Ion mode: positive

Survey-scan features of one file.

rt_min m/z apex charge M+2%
15.85 594.599 3.3e1 - -
15.85 101.510 2.8e1 - -
15.85 634.632 2.7e1 - -
15.85 607.614 2.1e1 - -
15.85 101.014 1.7e1 - -
15.85 656.614 1.6e1 - -
15.85 183.967 1.2e1 - -
15.86 664.678 2.6e1 - -
15.86 145.962 2.4e1 - -
15.86 154.967 1.0e1 - -
15.86 550.547 3.4e1 - -
15.86 580.574 3.4e1 - -
15.86 676.674 2.1e1 - -
15.86 158.962 1.2e1 - -
15.87 524.525 2.4e1 - -
15.87 273.173 2.1e1 - -
15.87 508.492 2.1e1 - -
15.87 626.585 1.4e1 - -
15.87 614.567 1.3e1 - -
15.87 584.527 1.2e1 - -
15.88 157.092 1.3e1 - -
15.89 592.582 4.0e1 - -
15.89 602.573 3.5e1 - -
15.89 382.215 2.4e1 - -
15.89 512.533 2.2e1 - -
15.89 506.472 1.5e1 - -
15.89 381.221 1.2e1 - -
15.89 265.264 1.2e1 - -
15.89 631.605 1.0e1 - -
15.89 137.964 1.0e1 - -
15.90 610.621 3.7e1 - -
15.90 633.623 1.6e1 - -
15.90 617.594 1.2e1 - -
15.91 223.992 5.5e1 - -
15.91 339.191 1.7e1 - -
15.91 533.491 1.2e1 - -
15.91 650.657 2.6e1 - -
15.91 498.502 2.1e1 - -
15.91 113.968 1.7e1 - -
15.91 700.670 1.6e1 - -
15.92 550.542 4.1e1 - -
15.92 146.982 3.1e1 - -
15.92 182.197 1.9e1 - -
15.92 579.572 1.8e1 - -
15.92 273.169 1.6e1 - -
15.92 492.451 1.1e1 - -
15.93 140.997 4.7e1 - -
15.93 145.961 2.7e1 - -
15.93 610.641 2.5e1 - -
15.93 555.578 1.8e1 - -
15.94 574.530 2.7e1 - -
15.95 552.568 4.3e1 - -
15.95 538.541 3.7e1 - -
15.95 554.566 3.2e1 - -
15.95 560.540 2.8e1 - -
15.95 510.509 2.6e1 - -
15.95 664.689 1.7e1 - -
15.95 635.640 1.6e1 - -
15.95 539.535 1.4e1 - -
15.95 339.350 1.4e1 - -
15.95 472.477 1.0e1 - -
15.96 136.024 2.0e1 - -
15.96 115.965 1.6e1 - -
15.97 648.647 2.4e1 - -
15.97 582.605 2.3e1 - -
15.97 672.661 1.5e1 - -
15.97 704.698 1.5e1 - -
15.97 611.650 1.0e1 - -
15.97 141.986 4.4e1 - -
15.97 674.670 2.2e1 - -
15.97 157.087 1.2e1 - -
15.97 686.671 1.1e1 - -
15.97 561.511 1.1e1 - -
15.99 592.593 4.5e1 - -
15.99 524.519 3.1e1 - -
15.99 617.426 2.4e1 - -
15.99 410.246 2.1e1 - -
15.99 508.521 1.8e1 - -
15.99 251.187 1.3e1 - -
15.99 215.125 9.1e0 - -
16.00 548.523 2.5e1 - -
16.00 625.647 1.6e1 - -
16.00 333.295 1.3e1 - -
16.01 637.650 1.3e1 - -
16.02 492.274 3.4e1 - -
16.02 349.276 3.1e1 - -
16.02 389.277 2.5e1 - -
16.02 662.660 2.2e1 - -
16.02 200.169 4.3e1 - -
16.02 580.578 4.1e1 - -
16.02 564.551 3.7e1 - -
16.02 332.297 3.6e1 - -
16.02 657.599 1.1e1 - -
16.02 147.113 1.1e1 - -
16.02 301.164 9.5e0 - -
16.02 282.909 7.1e0 - -
16.03 200.165 5.0e1 - -
16.03 111.521 4.8e1 - -
16.03 562.536 3.2e1 - -
16.03 624.642 3.2e1 - -
16.03 609.617 1.9e1 - -
16.03 715.203 1.5e1 - -
16.04 568.583 4.2e1 - -
16.04 223.995 3.6e1 - -
16.04 536.516 3.1e1 - -
16.04 630.608 2.9e1 - -
16.04 546.508 1.4e1 - -
16.04 136.028 1.0e1 - -
16.04 405.361 9.1e0 - -
16.04 438.405 7.1e0 - -
16.04 439.262 7.1e0 - -
16.05 591.587 1.9e1 - -
16.05 595.615 1.6e1 - -
16.05 311.658 1.2e1 - -
16.06 647.634 1.7e1 - -
16.06 678.689 1.3e1 - -
16.06 282.909 7.1e0 - -
16.07 552.555 4.1e1 - -
16.07 140.995 3.8e1 - -
16.07 576.553 3.7e1 - -
16.07 660.640 1.9e1 - -
16.07 170.098 1.0e1 - -
16.07 470.476 8.1e0 - -
16.08 512.534 2.4e1 - -
16.08 631.596 1.8e1 - -
16.08 551.535 1.5e1 - -
16.08 580.593 4.3e1 - -
16.08 524.524 3.5e1 - -
16.08 555.566 2.1e1 - -
16.08 642.619 1.9e1 - -
16.08 525.516 1.6e1 - -
16.09 534.501 1.8e1 - -
16.09 644.620 1.6e1 - -
16.09 572.532 1.6e1 - -
16.09 680.720 1.5e1 - -
16.10 569.590 1.6e1 - -
16.10 651.670 1.6e1 - -
16.10 698.681 9.1e0 - -
16.11 111.523 4.8e1 - -
16.11 113.016 2.9e1 - -
16.11 540.557 2.8e1 - -
16.11 560.528 2.4e1 - -
16.11 443.336 2.0e1 - -
16.11 482.461 2.0e1 - -
16.11 480.472 1.1e1 - -
16.11 495.474 9.1e0 - -
16.12 623.638 1.7e1 - -
16.12 639.655 1.2e1 - -
16.12 559.507 1.1e1 - -
16.13 592.583 5.1e1 - -
16.13 138.980 1.4e1 - -
16.13 656.619 1.3e1 - -
16.13 634.638 3.8e1 - -
16.13 540.547 2.7e1 - -
16.13 142.999 1.7e1 - -
16.13 149.024 1.6e1 - -
16.13 112.112 1.1e1 - -
16.13 716.708 8.1e0 - -
16.14 311.315 5.6e1 - -
16.14 564.559 3.8e1 - -
16.14 590.572 3.6e1 - -
16.14 606.602 3.3e1 - -
16.14 632.618 2.6e1 - -
16.14 646.625 2.4e1 - -
16.14 284.917 2.2e1 - -
16.14 607.602 2.1e1 - -
16.14 595.606 1.9e1 - -
16.14 286.910 1.4e1 - -
16.14 137.968 9.1e0 - -
16.15 576.558 2.7e1 - -
16.15 110.020 2.5e1 - -
16.15 662.675 2.0e1 - -
16.15 605.593 2.0e1 - -
16.15 199.185 1.0e1 - -
16.15 561.482 8.1e0 - -
16.15 728.716 8.1e0 - -
16.16 250.184 4.3e1 - -
16.16 532.492 1.8e1 - -
16.16 666.675 1.8e1 - -
16.16 198.186 1.5e1 - -
16.16 665.689 1.2e1 - -
16.17 566.577 4.3e1 - -
16.17 608.625 2.8e1 - -
16.17 671.637 2.4e1 - -
16.17 252.236 2.1e1 - -
16.17 672.627 2.0e1 - -
16.17 544.495 9.2e0 - -
16.18 620.620 3.4e1 - -
16.18 103.960 2.8e1 - -
16.18 226.215 2.6e1 - -
16.18 512.528 1.7e1 - -
16.18 673.664 1.3e1 - -
16.18 359.243 1.1e1 - -
16.19 634.619 2.5e1 1 -
16.19 650.659 2.5e1 - -
16.19 284.299 1.3e1 - -
16.19 557.487 1.0e1 - -
16.19 702.718 1.0e1 - -
16.19 638.666 1.8e1 - -
16.19 535.506 1.3e1 - -
16.19 927.243 1.1e1 - -
16.19 301.155 1.0e1 - -
16.20 594.606 4.2e1 - -
16.20 663.683 9.1e0 - -
16.20 157.085 7.6e0 - -
16.21 568.585 3.3e1 - -
16.21 215.137 1.2e1 - -
16.22 624.643 3.1e1 - -
16.22 633.613 2.0e1 - -
16.22 661.659 1.2e1 - -
16.22 526.429 8.1e0 - -
16.23 524.524 3.4e1 - -
16.23 632.616 2.5e1 - -
16.23 595.594 2.1e1 - -
16.23 140.964 1.3e1 - -
16.23 101.511 1.3e1 - -
16.23 556.582 1.3e1 - -
16.23 726.701 7.1e0 - -
16.24 612.537 1.4e1 - -
16.24 170.097 1.0e1 - -
16.24 630.203 5.3e1 - -
16.24 620.612 3.5e1 - -
16.24 550.538 3.1e1 - -
16.24 635.636 2.7e1 - -
16.24 567.574 2.0e1 - -
16.24 588.555 1.9e1 - -
16.24 690.691 1.8e1 - -
16.24 600.553 1.5e1 - -
16.24 102.077 1.5e1 - -
16.24 692.720 1.3e1 - -
16.24 506.469 1.3e1 - -
16.24 530.464 8.1e0 - -
16.25 171.144 1.3e1 - -
16.26 644.219 3.6e1 - -
16.26 578.571 3.2e1 - -
16.26 643.214 3.0e1 - -
16.26 145.960 2.2e1 - -
16.26 217.109 2.1e1 - -
16.26 284.918 2.0e1 - -
16.26 588.555 1.9e1 - -
16.26 105.957 1.6e1 - -
16.26 286.918 1.4e1 - -
16.27 602.574 2.3e1 - -
16.27 413.285 1.5e1 - -
16.27 482.474 1.3e1 - -
16.28 562.535 3.0e1 - -
16.28 596.603 2.7e1 - -
16.28 607.611 2.2e1 - -
16.28 662.668 2.1e1 - -
16.28 583.609 1.9e1 - -
16.28 549.498 1.6e1 - -
16.28 142.993 1.5e1 - -
16.28 115.968 8.1e0 - -
16.29 548.534 2.0e1 - -
16.29 630.601 2.0e1 - -
16.30 243.893 4.3e1 - -
16.30 552.555 3.3e1 - -
16.30 319.306 3.1e1 - -
16.30 576.555 3.1e1 - -
16.30 526.536 2.9e1 - -
16.30 310.317 2.5e1 - -
16.30 536.522 2.2e1 - -
16.30 522.507 1.6e1 - -
16.30 652.650 1.3e1 - -
16.30 284.299 1.3e1 - -
16.30 558.509 1.2e1 - -
16.30 622.634 3.2e1 - -
16.30 510.498 1.8e1 - -
16.30 928.254 8.1e0 - -
16.31 538.529 3.6e1 - -
16.31 136.025 1.8e1 - -
16.31 523.503 1.6e1 - -
16.31 586.544 1.4e1 - -
16.31 605.586 1.1e1 - -
16.32 470.466 1.1e1 - -
16.32 147.932 9.1e0 - -
16.33 243.890 4.2e1 - -
16.33 650.664 3.0e1 - -
16.33 593.596 2.2e1 - -
16.33 556.589 1.2e1 - -
16.33 514.549 1.1e1 - -
16.34 568.592 2.8e1 1 -
16.34 646.637 2.6e1 - -
16.34 634.629 2.1e1 - -
16.34 537.527 1.5e1 - -
16.34 665.654 1.2e1 - -
16.34 532.488 1.1e1 - -
16.34 575.405 7.3e0 - -
16.35 566.568 4.3e1 1 -
16.35 245.890 1.6e1 - -
16.35 611.632 1.3e1 - -
16.35 103.959 2.7e1 - -
16.35 113.016 2.1e1 - -
16.35 702.689 1.1e1 - -
16.36 143.962 4.5e1 - -
16.36 562.545 2.2e1 - -
16.36 674.669 1.4e1 - -
16.36 100.011 9.1e0 - -
16.37 582.597 3.2e1 - -
16.37 681.732 7.1e0 - -
16.38 552.553 3.7e1 - -
16.38 101.012 1.1e1 - -
16.39 146.983 5.2e1 - -
16.39 578.564 3.5e1 - -
16.39 620.611 3.2e1 - -
16.39 596.619 2.2e1 - -
16.39 601.534 7.4e0 - -
16.40 338.353 4.3e1 - -
16.40 606.603 3.8e1 - -
16.40 564.547 3.2e1 - -
16.40 273.171 2.4e1 - -
16.40 142.990 1.6e1 - -
16.41 632.623 2.6e1 - -
16.41 111.520 2.0e1 - -
16.41 591.585 1.7e1 - -
16.41 595.592 1.6e1 - -
16.41 547.507 1.6e1 - -
16.41 619.605 1.6e1 - -
16.41 555.578 1.1e1 - -
16.41 519.477 1.1e1 - -
16.41 638.216 9.1e0 - -
16.41 182.195 2.3e1 - -
16.41 660.652 2.2e1 - -
16.42 592.597 3.3e1 - -
16.42 284.918 1.7e1 - -
16.42 614.559 1.6e1 - -
16.42 145.954 1.1e1 - -
16.42 558.490 1.1e1 - -
16.43 611.193 5.4e1 1 -
16.43 580.579 4.9e1 - -
16.43 141.966 4.8e1 - -
16.43 564.559 2.9e1 - -
16.43 147.932 9.1e0 - -
16.44 626.205 1.6e1 - -
16.44 927.251 1.1e1 - -
16.44 675.656 1.0e1 - -
16.44 730.707 8.1e0 - -
16.45 100.509 3.6e1 - -
16.45 243.886 2.8e1 - -
16.45 574.532 2.3e1 - -
16.45 626.597 1.7e1 - -
16.45 112.520 1.3e1 - -
16.45 677.676 9.1e0 - -
16.46 554.564 2.3e1 - -
16.46 536.514 1.9e1 - -
16.47 624.213 3.0e1 1 -
16.47 625.192 2.4e1 - -
16.47 637.651 1.4e1 - -
16.47 533.483 1.2e1 - -
16.48 624.656 1.8e1 - -
16.48 512.514 1.6e1 - -
16.48 705.531 1.3e1 - -
16.49 548.531 1.9e1 - -
16.49 186.982 1.6e1 - -
16.49 619.595 9.3e0 - -
16.50 102.130 3.5e1 - -
16.50 140.994 2.3e1 - -
16.50 588.553 2.1e1 - -
16.50 112.091 1.4e1 - -
16.50 113.019 1.1e1 - -
16.51 550.539 2.6e1 - -
16.51 223.993 1.7e1 - -
16.51 532.491 1.3e1 - -
16.51 576.558 3.1e1 - -
16.51 399.307 1.8e1 - -
16.51 111.521 1.2e1 - -
16.51 579.570 1.2e1 - -
16.52 566.580 3.9e1 - -
16.52 583.592 1.7e1 - -
16.52 129.988 1.0e1 - -
16.53 146.986 4.6e1 - -
16.53 606.594 2.9e1 - -
16.53 622.634 2.1e1 - -
16.53 141.000 2.0e1 - -
16.53 593.585 1.8e1 - -
16.54 634.632 3.0e1 - -
16.54 596.616 2.4e1 - -
16.54 664.681 2.0e1 - -
16.54 607.612 1.6e1 - -
16.54 494.828 1.4e1 - -
16.54 141.992 1.4e1 - -
16.55 552.548 3.2e1 - -
16.55 143.962 2.9e1 - -
16.55 105.954 1.9e1 - -
16.55 662.665 1.7e1 - -
16.55 637.658 1.5e1 - -
16.55 245.883 1.3e1 - -
16.56 712.686 8.1e0 - -
16.56 599.511 8.1e0 - -
16.57 568.594 2.4e1 - -
16.57 610.626 2.4e1 - -
16.57 648.655 2.1e1 - -
16.57 510.505 1.8e1 - -
16.57 532.507 8.1e0 - -
16.57 184.988 3.9e1 - -
16.57 217.112 2.4e1 - -
16.57 243.892 2.4e1 - -
16.58 338.347 4.2e1 - -
16.58 590.567 2.4e1 - -
16.58 562.538 2.0e1 - -
